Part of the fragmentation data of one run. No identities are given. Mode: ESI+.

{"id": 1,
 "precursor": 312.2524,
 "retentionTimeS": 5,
 "moz": [183.0940, 227.1858, 239.1340, 222.9079, 267.1382, 89.0553, 222.7983, 295.1945],
 "y": [999, 342, 281, 271, 223, 214, 136, 78]}

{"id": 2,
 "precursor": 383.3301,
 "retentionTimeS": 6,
 "moz": [383.3320, 322.9889, 130.9329, 339.0140, 172.9807, 260.9634, 174.9213, 262.9675, 262.9077, 216.9597],
 "y": [999, 277, 217, 161, 157, 125, 119, 92, 76, 71]}

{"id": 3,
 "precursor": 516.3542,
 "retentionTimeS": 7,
 "moz": [516.3505, 471.3305, 471.3511, 352.0295, 277.2219, 395.9489, 359.2103, 233.1864, 177.1100, 359.1945],
 "y": [999, 150, 105, 52, 52, 41, 39, 32, 28, 26]}

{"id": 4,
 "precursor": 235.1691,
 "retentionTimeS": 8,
 "moz": [218.1022, 179.0945, 57.0703, 175.0930, 114.9448, 174.8686, 216.9386, 156.9134, 151.0483],
 "y": [999, 411, 372, 326, 264, 244, 181, 154, 151]}

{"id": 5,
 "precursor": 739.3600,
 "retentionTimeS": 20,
 "moz": [433.1841, 217.0971, 155.0612, 649.2770, 173.0723, 477.2126, 389.1595, 261.1279, 389.1686],
 "y": [999, 952, 575, 518, 401, 323, 310, 89, 73]}

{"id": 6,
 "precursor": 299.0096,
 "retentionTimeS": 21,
 "moz": [135.0026, 299.0113],
 "y": [999, 500]}

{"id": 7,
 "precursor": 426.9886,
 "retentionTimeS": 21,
 "moz": [344.9837, 426.9855, 262.9801, 104.9932, 180.9844],
 "y": [999, 566, 540, 113, 57]}

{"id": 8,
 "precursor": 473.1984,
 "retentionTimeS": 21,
 "moz": [473.1964, 249.1013, 412.9879, 391.0353, 187.0024, 88.9809, 186.9884, 361.0788, 266.9747],
 "y": [999, 60, 58, 56, 39, 36, 25, 18, 16]}

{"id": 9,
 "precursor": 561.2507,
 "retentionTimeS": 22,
 "moz": [561.2529, 233.1107, 186.9913, 397.0858, 473.2099, 314.9912, 232.0868, 397.1041, 435.0437],
 "y": [999, 106, 80, 53, 46, 38, 32, 32, 22]}

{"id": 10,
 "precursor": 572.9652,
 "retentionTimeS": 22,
 "moz": [433.0089, 269.0019, 572.9619, 408.9578, 186.9987, 244.9575, 490.9554, 408.9378],
 "y": [999, 831, 766, 755, 438, 417, 355, 216]}

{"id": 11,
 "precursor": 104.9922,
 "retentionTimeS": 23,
 "moz": [104.9883, 64.0164, 61.0822, 60.0836, 77.0336],
 "y": [999, 367, 129, 59, 27]}

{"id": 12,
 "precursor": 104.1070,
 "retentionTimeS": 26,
 "moz": [104.1091, 60.0828, 58.0682],
 "y": [999, 260, 201]}

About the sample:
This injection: method: QTOF positive mode; run type: standard; material: lipid standards
Title: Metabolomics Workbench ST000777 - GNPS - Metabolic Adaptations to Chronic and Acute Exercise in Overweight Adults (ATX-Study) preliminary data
